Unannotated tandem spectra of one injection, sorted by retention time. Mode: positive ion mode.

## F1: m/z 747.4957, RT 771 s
205.0864 <47>  251.0920 <126>  269.1045 <43>  687.4777 <44>  709.3821 <999>  710.3853 <365>  711.3820 <319>  744.5393 <64>  745.5497 <55>  747.5045 <360>

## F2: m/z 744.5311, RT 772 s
149.1329 <71>  205.0856 <325>  207.1067 <85>  223.0985 <145>  233.0817 <132>  251.0913 <999>  252.0943 <118>  269.1001 <171>  463.2359 <101>  497.3063 <99>  519.2892 <73>  575.3538 <158>  630.4011 <116>  632.4158 <156>  635.3792 <92>  636.4062 <77>  687.4823 <285>  688.4916 <133>  709.3806 <738>  741.5708 <76>  742.5255 <439>  744.5397 <679>

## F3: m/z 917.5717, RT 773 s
503.2454 <77>  504.2501 <47>  521.2558 <63>  522.2496 <50>  547.2321 <71>  552.2706 <99>  553.2694 <57>  565.2440 <182>  566.2432 <95>  579.2601 <304>  580.2626 <241>  591.2558 <60>  606.2443 <90>  607.2513 <298>  608.2549 <72>  639.2811 <339>  640.2820 <121>  799.5517 <50>  885.5570 <93>  886.5451 <123>  915.6083 <48>  917.5771 <999>

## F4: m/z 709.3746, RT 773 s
105.0729 <407>  129.0396 <421>  134.0983 <378>  192.0975 <407>  306.2022 <378>  368.2531 <392>  406.7879 <442>  412.3423 <435>  446.3472 <635>  447.3483 <507>  455.2907 <699>  456.3683 <564>  474.3812 <999>  500.4088 <421>  610.6172 <407>  658.9786 <450>  663.4398 <385>  705.4510 <571>  706.5094 <414>  706.5967 <435>  707.4776 <635>  707.5887 <450>

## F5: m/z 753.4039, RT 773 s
693.3463 <47>  709.3794 <999>  710.3828 <720>  711.3795 <835>  712.3818 <381>  713.3865 <87>

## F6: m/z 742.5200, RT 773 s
205.0868 <212>  233.0827 <251>  251.0911 <966>  269.1016 <252>  305.1688 <86>  308.1503 <154>  317.1751 <107>  381.2205 <93>  441.2539 <98>  460.2685 <93>  520.3150 <89>  572.3835 <86>  574.3469 <125>  575.3535 <188>  630.3941 <154>  631.3981 <96>  632.4113 <156>  635.3755 <125>  684.5073 <145>  687.4802 <251>  739.6041 <95>  742.5217 <999>

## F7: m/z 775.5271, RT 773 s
146.1156 <147>  203.0736 <65>  225.0901 <93>  339.2274 <83>  341.2195 <71>  390.2456 <58>  493.3431 <51>  495.2865 <92>  498.3156 <78>  500.3955 <73>  521.3085 <169>  533.2563 <86>  551.2656 <60>  606.4800 <55>  663.4044 <69>  771.5255 <75>  772.6078 <54>  772.8879 <71>  773.4160 <93>  773.5862 <68>  773.6548 <122>  775.5358 <999>

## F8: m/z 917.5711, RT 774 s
480.2498 <94>  503.2448 <175>  504.2475 <137>  521.2525 <139>  552.2728 <260>  553.2731 <117>  565.2438 <349>  566.2445 <140>  579.2591 <694>  580.2610 <380>  591.2586 <137>  606.2432 <192>  607.2508 <498>  608.2560 <194>  639.2800 <709>  640.2828 <231>  799.5490 <141>  858.5630 <91>  885.5488 <167>  886.5528 <184>  915.6035 <105>  917.5763 <999>

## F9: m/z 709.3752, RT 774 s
144.1040 <387>  175.1474 <317>  199.1288 <251>  228.1558 <185>  232.1647 <211>  264.1573 <282>  425.2827 <321>  428.3461 <418>  431.2582 <185>  446.3415 <202>  455.2943 <326>  472.3840 <189>  474.3733 <255>  500.3958 <308>  511.2424 <185>  693.5115 <211>  706.5069 <229>  706.5786 <273>  707.4547 <277>  707.5153 <295>  707.5947 <357>  709.3732 <999>

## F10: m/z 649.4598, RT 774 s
149.0589 <42>  167.0670 <42>  195.0638 <70>  196.0663 <43>  213.0751 <249>  214.0781 <41>  305.1661 <43>  347.1763 <48>  365.1935 <59>  372.1887 <38>  373.2006 <41>  423.1925 <56>  477.3147 <83>  535.3245 <152>  536.3225 <54>  537.3335 <90>  538.3481 <43>  589.4390 <127>  590.4448 <70>  630.5067 <42>  647.4455 <763>  649.4613 <999>

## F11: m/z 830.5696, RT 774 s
250.1214 <81>  270.1476 <77>  277.1096 <164>  288.1603 <120>  295.1158 <239>  306.1656 <104>  332.1485 <113>  334.1646 <207>  335.1616 <78>  337.1254 <76>  338.1302 <80>  419.2727 <80>  497.2956 <125>  533.2528 <74>  534.2595 <73>  550.2538 <95>  658.4359 <110>  718.4402 <119>  770.5490 <148>  771.5546 <124>  828.5518 <243>  830.5720 <999>

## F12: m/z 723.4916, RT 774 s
105.0688 <43>  110.1013 <32>  215.1844 <30>  251.0901 <82>  269.0997 <62>  285.1810 <31>  288.1654 <44>  381.2250 <32>  420.2751 <49>  499.2407 <58>  535.3663 <30>  537.3958 <44>  544.7532 <45>  587.3748 <30>  611.3726 <38>  685.4196 <51>  702.5344 <37>  719.5214 <55>  720.4786 <36>  721.4722 <118>  721.5881 <33>  723.4932 <999>

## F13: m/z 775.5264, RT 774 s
146.1167 <68>  159.1157 <84>  185.1327 <44>  281.2450 <58>  292.1485 <50>  296.1290 <51>  322.2180 <61>  419.4556 <50>  477.2000 <65>  495.2908 <110>  497.3251 <63>  521.2999 <42>  523.3201 <42>  551.2748 <66>  663.4026 <97>  772.5351 <49>  772.5877 <127>  773.4006 <63>  773.5167 <86>  773.5705 <80>  773.6238 <93>  775.5272 <999>

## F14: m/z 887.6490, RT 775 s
136.1191 <67>  146.1152 <132>  184.1244 <87>  188.0470 <65>  249.1370 <71>  305.1742 <77>  385.8053 <77>  531.2314 <145>  539.2849 <76>  549.2300 <77>  591.2582 <154>  592.2654 <128>  593.2665 <61>  608.2527 <115>  609.2682 <181>  610.2658 <142>  664.3972 <85>  737.5449 <71>  775.5245 <128>  884.5028 <82>  885.5433 <98>  887.6552 <999>

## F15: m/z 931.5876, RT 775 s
143.0863 <103>  298.1905 <122>  308.1577 <116>  328.1895 <99>  354.1768 <162>  521.2529 <192>  565.2405 <187>  566.2545 <165>  593.2748 <184>  594.2835 <127>  607.2546 <103>  652.2799 <104>  653.2895 <143>  799.5388 <105>  843.6410 <112>  868.5942 <158>  869.6031 <115>  928.6106 <836>  929.5020 <123>  929.6124 <999>  929.7109 <180>  931.5864 <547>

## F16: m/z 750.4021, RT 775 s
251.0914 <64>  709.3796 <999>  710.3826 <409>  711.3793 <477>  712.3801 <174>  747.4985 <183>  748.5030 <98>

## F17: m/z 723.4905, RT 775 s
159.0882 <26>  194.9968 <23>  223.0958 <34>  251.0960 <56>  269.1013 <68>  291.2586 <25>  361.2115 <44>  374.2635 <24>  441.2949 <32>  447.2602 <33>  536.3839 <25>  547.3725 <33>  611.3630 <32>  611.8652 <23>  626.4191 <25>  667.4437 <30>  685.4273 <32>  719.4495 <30>  721.4881 <50>  721.5900 <32>  721.7789 <24>  723.4937 <999>

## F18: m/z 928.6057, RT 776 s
308.1608 <73>  345.1844 <80>  354.1687 <75>  354.1923 <118>  372.1773 <155>  390.1904 <108>  536.2673 <78>  566.2468 <86>  593.2734 <162>  609.2615 <80>  650.2866 <78>  653.3015 <204>  868.5817 <148>  869.6001 <91>  924.5643 <73>  924.6657 <79>  925.5361 <86>  925.6164 <83>  926.6276 <107>  926.6433 <74>  926.6995 <86>  928.6090 <999>

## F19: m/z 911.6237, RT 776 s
341.2310 <177>  448.2717 <245>  503.2430 <196>  521.2578 <394>  531.2334 <285>  552.2730 <189>  565.2426 <756>  572.3896 <252>  577.2751 <240>  579.2595 <999>  591.2573 <586>  592.2594 <331>  606.2390 <334>  607.2515 <684>  637.3136 <250>  639.2787 <901>  858.5569 <175>  869.5715 <240>  885.5496 <481>  909.5770 <191>  909.6407 <175>  911.6321 <527>

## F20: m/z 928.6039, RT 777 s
309.1654 <73>  326.1707 <204>  344.1817 <128>  345.1850 <83>  372.1794 <128>  390.1908 <173>  390.2396 <73>  391.1916 <71>  522.3228 <74>  565.2490 <193>  593.2750 <125>  607.2502 <179>  653.2972 <140>  654.3000 <75>  758.4680 <71>  853.5717 <85>  868.5832 <188>  869.6080 <125>  924.5875 <93>  925.6316 <91>  925.7731 <77>  928.6055 <999>

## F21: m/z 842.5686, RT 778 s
134.0992 <42>  254.1475 <70>  272.1634 <120>  282.1483 <41>  300.1570 <99>  318.1716 <117>  346.1674 <147>  364.1776 <55>  365.1771 <57>  421.2370 <54>  493.2561 <53>  494.2621 <44>  566.2872 <373>  567.2947 <999>  568.2987 <362>  569.3030 <60>  730.4482 <50>  731.4504 <41>  782.5533 <120>  783.5622 <49>  840.6218 <105>  842.5720 <610>

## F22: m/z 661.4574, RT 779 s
111.0809 <46>  169.0983 <41>  173.1239 <41>  179.0736 <78>  186.1217 <51>  197.0772 <62>  198.1430 <42>  225.0758 <166>  262.2515 <66>  265.0678 <58>  352.2285 <47>  361.2172 <50>  377.1924 <105>  381.2238 <61>  437.2088 <51>  503.2823 <46>  525.2819 <48>  549.3313 <142>  602.4491 <59>  658.5031 <106>  659.5005 <84>  661.4654 <999>

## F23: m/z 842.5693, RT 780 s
216.1005 <49>  254.1548 <51>  282.1523 <53>  284.2183 <39>  300.1575 <78>  318.1681 <79>  328.1552 <70>  346.1627 <379>  347.1682 <43>  364.1722 <78>  365.1713 <56>  566.2869 <204>  567.2942 <406>  568.2960 <164>  569.3115 <48>  670.4310 <54>  671.4363 <51>  722.5320 <45>  730.4332 <67>  782.5541 <191>  783.5541 <89>  842.5724 <999>

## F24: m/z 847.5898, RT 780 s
122.0972 <63>  128.1104 <60>  291.1231 <54>  302.1760 <55>  347.1657 <114>  355.0687 <47>  493.2578 <49>  494.2633 <51>  566.2877 <340>  567.2949 <940>  568.2975 <409>  569.3010 <113>  670.4159 <44>  671.4313 <72>  783.5524 <95>  783.6080 <53>  789.5345 <48>  843.5755 <240>  844.5854 <275>  845.5910 <999>  845.9166 <60>  847.5950 <287>

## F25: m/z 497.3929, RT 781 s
219.0984 <966>  220.1015 <77>  374.2400 <39>  494.5711 <95>  495.2236 <59>  495.5667 <51>  497.3946 <999>

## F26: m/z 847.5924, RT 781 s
313.2674 <87>  320.1790 <60>  347.1721 <41>  371.1047 <46>  421.2366 <45>  494.2566 <62>  566.2898 <201>  567.2949 <756>  568.3012 <231>  569.3027 <178>  611.4337 <48>  671.4369 <41>  783.5666 <53>  787.5337 <48>  843.5827 <213>  844.5805 <275>  845.5909 <999>  845.7231 <40>  847.5952 <185>

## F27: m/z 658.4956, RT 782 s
161.0597 <262>  179.0716 <243>  189.0550 <96>  197.0789 <184>  207.0661 <368>  225.0759 <999>  226.0784 <101>  243.0885 <94>  377.1930 <333>  437.2132 <382>  468.3369 <150>  489.3188 <326>  490.3220 <174>  544.3612 <112>  546.3788 <147>  549.3425 <819>  550.3451 <195>  601.4436 <336>  602.4454 <168>  656.4832 <545>  656.6146 <133>  658.4996 <587>

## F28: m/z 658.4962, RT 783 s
161.0600 <174>  179.0695 <189>  189.0562 <63>  197.0814 <65>  207.0644 <389>  225.0755 <999>  226.0769 <145>  243.0838 <79>  325.0862 <58>  355.2086 <100>  377.1929 <206>  437.2163 <65>  467.3414 <95>  468.3391 <91>  489.3170 <317>  490.3196 <93>  546.3748 <65>  549.3397 <320>  550.3372 <72>  601.4451 <398>  656.4860 <200>  658.5000 <379>

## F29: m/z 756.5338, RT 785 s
118.1236 <63>  243.2124 <92>  302.1382 <84>  303.1337 <75>  313.2737 <125>  314.2783 <90>  320.1476 <331>  321.1564 <113>  472.2672 <109>  584.3920 <141>  633.4392 <60>  645.4106 <70>  695.3456 <88>  696.3492 <60>  696.5156 <126>  697.5219 <54>  711.3801 <556>  712.3828 <375>  713.3840 <103>  753.5692 <54>  754.5919 <65>  756.5353 <999>

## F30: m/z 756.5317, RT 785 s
122.0959 <71>  256.1322 <67>  257.1374 <50>  274.1443 <97>  292.1575 <78>  302.1398 <132>  313.2697 <49>  317.1719 <67>  320.1492 <406>  321.1505 <106>  472.2674 <80>  573.4818 <54>  584.3925 <164>  585.3950 <46>  644.4146 <92>  645.4177 <61>  696.5214 <137>  697.5167 <91>  711.3795 <195>  712.3828 <261>  713.3795 <110>  756.5384 <999>

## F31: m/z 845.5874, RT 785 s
300.1578 <78>  346.1654 <47>  467.2504 <41>  497.3064 <57>  565.2767 <42>  566.2875 <265>  567.2961 <944>  568.3010 <335>  569.3016 <64>  761.6009 <52>  775.5351 <214>  776.5375 <62>  783.5510 <57>  842.5771 <201>  842.7365 <47>  843.5837 <257>  845.5953 <999>

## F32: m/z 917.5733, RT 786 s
480.2519 <152>  531.2407 <159>  552.2740 <226>  559.2395 <137>  565.2505 <403>  577.2797 <150>  579.2574 <397>  580.2621 <212>  591.2589 <854>  592.2659 <247>  593.2576 <153>  607.2541 <244>  608.2644 <165>  625.2142 <220>  637.3029 <239>  639.2818 <314>  640.2832 <235>  643.2574 <152>  885.5524 <153>  915.5980 <804>  915.7764 <140>  917.5796 <999>

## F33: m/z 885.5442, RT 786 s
340.1295 <80>  503.2406 <86>  517.2461 <87>  531.2391 <238>  548.2571 <214>  549.2567 <87>  550.2476 <98>  559.2257 <191>  575.2689 <87>  591.2603 <522>  592.2628 <297>  593.2785 <94>  608.2736 <143>  609.2733 <392>  610.2733 <234>  775.5410 <155>  776.5292 <113>  881.5630 <86>  881.6234 <98>  882.5175 <87>  883.6791 <101>  885.5503 <999>

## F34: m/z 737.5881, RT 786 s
161.1372 <61>  227.1991 <76>  229.1338 <63>  242.1071 <61>  251.1204 <68>  255.2279 <86>  320.1489 <59>  338.1535 <47>  381.4050 <57>  391.2830 <70>  469.3353 <42>  623.5055 <42>  649.4615 <43>  698.4606 <60>  720.4836 <45>  733.5411 <43>  734.6000 <176>  735.4940 <139>  735.5596 <99>  735.6080 <135>  735.6956 <44>  737.5947 <999>

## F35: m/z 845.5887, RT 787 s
134.0979 <40>  346.1596 <65>  347.1698 <45>  348.1655 <49>  566.2877 <363>  567.2950 <991>  568.3007 <375>  569.2972 <136>  775.5269 <61>  783.5703 <53>  842.5751 <164>  843.5926 <134>  845.5939 <999>

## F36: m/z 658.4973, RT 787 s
161.0598 <67>  179.0704 <260>  207.0638 <246>  225.0760 <738>  226.0769 <115>  337.2032 <69>  355.2133 <56>  377.1927 <159>  434.2487 <92>  437.2154 <94>  467.3388 <83>  489.3158 <261>  490.3203 <85>  546.3738 <270>  547.3791 <62>  549.3396 <207>  550.3425 <58>  551.3422 <60>  601.4446 <215>  655.5112 <98>  656.5104 <139>  658.4999 <999>

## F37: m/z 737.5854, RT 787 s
219.0913 <43>  243.1185 <68>  243.1444 <62>  256.1284 <43>  291.1572 <44>  297.2086 <45>  320.1531 <39>  382.1776 <45>  402.6747 <43>  521.2318 <40>  575.4297 <173>  684.3835 <44>  733.4563 <53>  734.4599 <49>  734.5364 <69>  734.5813 <85>  734.8257 <56>  735.4839 <96>  735.5477 <80>  735.5947 <138>  736.0143 <55>  737.5925 <999>

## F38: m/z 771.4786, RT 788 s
135.1145 <63>  159.1160 <47>  171.0605 <46>  180.0829 <48>  273.1880 <93>  335.2557 <71>  336.2592 <64>  497.3083 <152>  507.6017 <57>  511.2722 <999>  512.2699 <219>  513.2745 <93>  519.2886 <91>  714.5793 <45>  768.5775 <64>  769.3561 <48>  769.5768 <56>  771.4826 <652>

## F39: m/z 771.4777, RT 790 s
424.2229 <52>  438.2365 <83>  493.2668 <50>  497.3071 <83>  510.2602 <55>  511.2704 <999>  512.2739 <535>  513.2773 <82>  768.5745 <55>  769.5576 <55>  771.4837 <943>

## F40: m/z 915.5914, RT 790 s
503.2396 <117>  521.2520 <81>  531.2386 <147>  532.2458 <165>  552.2754 <84>  559.2338 <194>  577.2798 <228>  578.2803 <120>  579.2589 <105>  580.2655 <86>  581.2743 <84>  591.2589 <645>  592.2631 <375>  593.2686 <170>  607.2545 <145>  625.2177 <135>  625.2617 <154>  637.3024 <199>  639.2881 <87>  643.2330 <99>  869.5530 <106>  915.5982 <999>

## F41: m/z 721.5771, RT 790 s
118.1254 <121>  121.1004 <128>  148.1119 <68>  158.1556 <73>  212.0545 <84>  259.1963 <58>  300.1995 <96>  322.2711 <240>  340.2063 <83>  427.2687 <90>  441.2738 <70>  443.3213 <55>  515.8807 <96>  536.2685 <68>  674.5762 <122>  675.5785 <58>  681.6393 <66>  717.5883 <79>  718.5571 <248>  719.4842 <115>  719.5492 <235>  721.5831 <999>

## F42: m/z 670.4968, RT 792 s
131.0836 <46>  151.0895 <46>  249.1453 <60>  283.2658 <50>  311.2964 <68>  334.1223 <62>  372.2310 <44>  399.6683 <47>  428.2361 <57>  446.2512 <225>  497.3749 <53>  558.3758 <274>  559.3840 <146>  560.3840 <50>  629.3809 <55>  667.5123 <79>  667.5486 <60>  667.6025 <68>  668.5255 <46>  668.5865 <91>  668.6609 <49>  670.5052 <999>

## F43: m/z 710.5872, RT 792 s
105.0707 <102>  122.0567 <68>  144.1006 <81>  162.1133 <101>  273.1472 <63>  288.2165 <80>  368.2832 <71>  390.2379 <63>  395.3192 <84>  434.2908 <70>  442.5234 <64>  446.3361 <84>  498.3632 <71>  535.2709 <788>  536.2736 <425>  537.2833 <115>  692.9396 <63>  707.5055 <72>  708.4124 <87>  708.4885 <100>  708.5867 <359>  710.5936 <999>

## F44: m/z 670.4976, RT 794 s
200.1999 <65>  272.2532 <63>  334.1298 <79>  409.3086 <41>  411.2518 <40>  429.2410 <49>  446.2517 <190>  447.2540 <122>  558.3804 <349>  559.3775 <164>  560.3817 <77>  651.6379 <44>  667.5542 <59>  668.5391 <47>  668.6167 <88>  670.5008 <999>

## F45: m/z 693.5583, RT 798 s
219.0871 <71>  224.1152 <80>  285.8667 <79>  308.3382 <54>  368.3486 <51>  369.3600 <51>  392.2825 <49>  407.2384 <60>  416.3275 <54>  503.2440 <52>  690.5966 <84>  691.4632 <338>  691.5654 <79>  691.6044 <92>  693.5629 <999>

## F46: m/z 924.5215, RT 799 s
325.0919 <99>  565.1989 <162>  566.2032 <146>  575.1802 <113>  584.2057 <103>  585.2209 <133>  593.1936 <254>  625.2174 <748>  626.2234 <652>  627.2153 <781>  628.2156 <226>  642.2167 <154>  643.2285 <424>  644.2297 <243>  645.2272 <224>  903.5082 <110>  904.5145 <127>  905.5283 <188>  921.5239 <999>  922.0038 <171>  922.5317 <634>  924.5294 <274>

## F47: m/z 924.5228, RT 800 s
520.1866 <141>  565.1965 <211>  566.2014 <163>  583.2086 <257>  593.1998 <193>  595.1911 <155>  607.2526 <150>  625.2181 <999>  625.2993 <213>  626.2214 <363>  627.2197 <657>  628.2209 <304>  642.2154 <177>  643.2275 <425>  644.2286 <348>  645.2267 <272>  903.5054 <151>  904.5253 <143>  921.5243 <732>  921.9997 <193>  922.5284 <706>  924.5208 <349>

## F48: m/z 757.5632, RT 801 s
147.0652 <71>  149.0465 <69>  175.1250 <69>  299.0638 <161>  354.2531 <84>  355.0697 <78>  371.1020 <139>  429.0901 <79>  431.0734 <107>  431.2544 <108>  432.2462 <94>  503.2367 <78>  505.3401 <82>  515.3797 <273>  550.3987 <93>  645.4445 <165>  646.4854 <89>  754.5231 <84>  755.5215 <89>  755.6142 <100>  755.6764 <83>  757.5687 <999>

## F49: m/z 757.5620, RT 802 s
146.1218 <61>  157.0783 <60>  167.0578 <92>  216.1052 <62>  221.0833 <83>  225.0436 <100>  285.0040 <75>  299.0611 <74>  337.2285 <57>  355.0667 <91>  360.0298 <58>  371.1046 <84>  382.2445 <64>  432.2219 <124>  446.2885 <52>  516.3921 <106>  544.3601 <81>  571.3786 <62>  645.4445 <51>  646.4357 <110>  755.5984 <65>  757.5706 <999>

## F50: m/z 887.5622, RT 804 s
503.2432 <80>  504.2524 <52>  515.2429 <50>  531.2397 <266>  532.2449 <131>  548.2443 <119>  549.2481 <185>  550.2557 <93>  559.2368 <255>  560.2385 <79>  590.2562 <44>  591.2606 <999>  592.2641 <372>  593.2666 <109>  608.2654 <191>  609.2695 <464>  610.2761 <203>  611.2833 <43>  869.5590 <50>  887.5698 <789>

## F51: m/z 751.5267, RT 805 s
239.2385 <29>  311.2690 <28>  311.3141 <29>  313.2875 <44>  474.2976 <32>  495.2911 <135>  495.3867 <29>  496.2977 <32>  497.3096 <185>  498.3074 <94>  523.3193 <87>  524.3340 <40>  695.1771 <29>  709.3845 <136>  710.3833 <50>  711.3851 <97>  713.3835 <35>  747.6027 <35>  748.5817 <33>  749.5704 <87>  749.6673 <54>  751.5352 <999>

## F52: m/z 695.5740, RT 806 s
130.1202 <51>  143.0728 <69>  227.2173 <63>  411.2747 <134>  412.2737 <63>  691.4734 <68>  692.4530 <40>  692.4833 <39>  692.5402 <73>  692.6097 <45>  693.5251 <429>  693.6275 <79>  693.7120 <46>  693.7807 <39>  695.5825 <999>

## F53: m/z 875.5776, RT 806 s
128.1086 <65>  134.0934 <89>  256.1919 <71>  290.1816 <65>  305.1071 <99>  306.1032 <80>  320.1558 <61>  323.1137 <144>  324.1169 <71>  374.1946 <72>  535.2330 <104>  594.2548 <74>  595.2478 <78>  703.4359 <80>  763.4492 <83>  812.5978 <67>  815.5627 <96>  871.5737 <81>  871.6562 <86>  872.6204 <546>  873.6271 <261>  875.5837 <999>

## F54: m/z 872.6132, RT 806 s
137.0941 <139>  259.0980 <251>  305.1014 <180>  323.1143 <290>  362.1606 <152>  531.2994 <156>  536.2287 <141>  591.2614 <292>  594.2676 <175>  595.2602 <217>  596.2608 <180>  701.4786 <191>  703.4416 <195>  704.4685 <160>  761.5076 <154>  763.4677 <150>  812.6169 <219>  815.5583 <249>  816.5733 <219>  869.5602 <323>  870.6008 <394>  872.6201 <999>

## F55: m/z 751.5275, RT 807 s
239.2365 <38>  311.2634 <36>  313.2777 <67>  423.2278 <35>  495.2980 <133>  496.2905 <66>  497.3093 <209>  498.3105 <57>  499.3299 <43>  511.2704 <121>  512.2731 <46>  523.3281 <66>  589.4881 <43>  709.3793 <97>  710.3885 <63>  711.3787 <54>  747.4841 <96>  748.4858 <113>  748.5913 <37>  749.4964 <107>  749.5506 <61>  751.5356 <999>

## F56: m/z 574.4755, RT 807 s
571.4244 <86>  571.5370 <58>  572.4282 <89>  572.7112 <63>  574.4818 <999>

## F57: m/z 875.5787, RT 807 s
259.0990 <80>  277.1118 <133>  290.1747 <78>  305.1031 <77>  323.1151 <248>  361.1580 <82>  362.1565 <61>  374.1884 <63>  403.2407 <59>  593.2766 <86>  701.4865 <76>  704.4532 <64>  764.4438 <65>  812.6005 <98>  815.5634 <157>  871.6007 <119>  871.6705 <80>  872.6240 <483>  873.5540 <90>  873.6263 <423>  873.7379 <64>  875.5855 <999>

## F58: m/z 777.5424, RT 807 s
105.0728 <72>  165.0948 <102>  221.0783 <188>  226.1813 <79>  239.0915 <110>  250.0755 <108>  266.2591 <95>  267.0885 <150>  285.1025 <122>  495.2909 <120>  521.2621 <81>  523.3209 <95>  605.4007 <103>  625.9344 <74>  663.4102 <83>  717.5186 <76>  718.5372 <81>  720.4739 <82>  728.6325 <72>  774.5794 <81>  775.5303 <618>  777.5522 <999>

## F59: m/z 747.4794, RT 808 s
493.2606 <52>  494.2665 <46>  511.2713 <999>  512.2740 <293>  513.2773 <93>  709.3825 <60>  743.5819 <53>  745.5860 <50>  747.4839 <564>

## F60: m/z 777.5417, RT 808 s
149.0914 <31>  239.2430 <46>  249.0745 <32>  263.2428 <29>  265.0734 <31>  267.0868 <52>  282.0972 <41>  313.2776 <57>  339.2888 <36>  495.2980 <39>  497.3087 <218>  497.3650 <45>  498.3161 <40>  499.3112 <28>  521.3048 <85>  523.3220 <53>  551.2681 <40>  663.4022 <39>  774.5521 <29>  775.5391 <235>  775.7646 <38>  777.5497 <999>

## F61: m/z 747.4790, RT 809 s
511.2702 <999>  512.2734 <324>  744.5826 <66>  747.4838 <766>

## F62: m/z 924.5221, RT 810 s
105.0726 <124>  548.2374 <94>  565.1988 <173>  593.1972 <203>  594.1937 <197>  596.1869 <103>  599.2808 <108>  625.2214 <999>  626.2252 <304>  627.2223 <490>  628.2258 <192>  629.2271 <166>  642.2166 <96>  643.2328 <347>  644.2311 <272>  645.2355 <179>  906.5397 <103>  921.5272 <950>  922.0123 <328>  922.5342 <580>  922.6751 <110>  924.5268 <217>

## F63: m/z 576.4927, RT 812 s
129.1192 <54>  133.1112 <57>  167.1069 <58>  188.0538 <73>  282.1672 <36>  292.1894 <43>  296.2196 <58>  403.2534 <37>  530.7543 <70>  573.4293 <58>  573.4893 <63>  574.4136 <97>  574.4548 <94>  574.8661 <99>  576.4982 <999>

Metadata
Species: Cyanobacteria
Instrument: maXis
Study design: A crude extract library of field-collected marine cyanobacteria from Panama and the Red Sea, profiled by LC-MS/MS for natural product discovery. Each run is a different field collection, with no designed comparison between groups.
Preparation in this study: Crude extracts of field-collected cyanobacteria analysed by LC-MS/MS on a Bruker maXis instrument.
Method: maXis LC-MS/MS
Material: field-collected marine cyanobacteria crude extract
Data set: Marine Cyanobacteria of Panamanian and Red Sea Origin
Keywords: cyanobacteria
Repository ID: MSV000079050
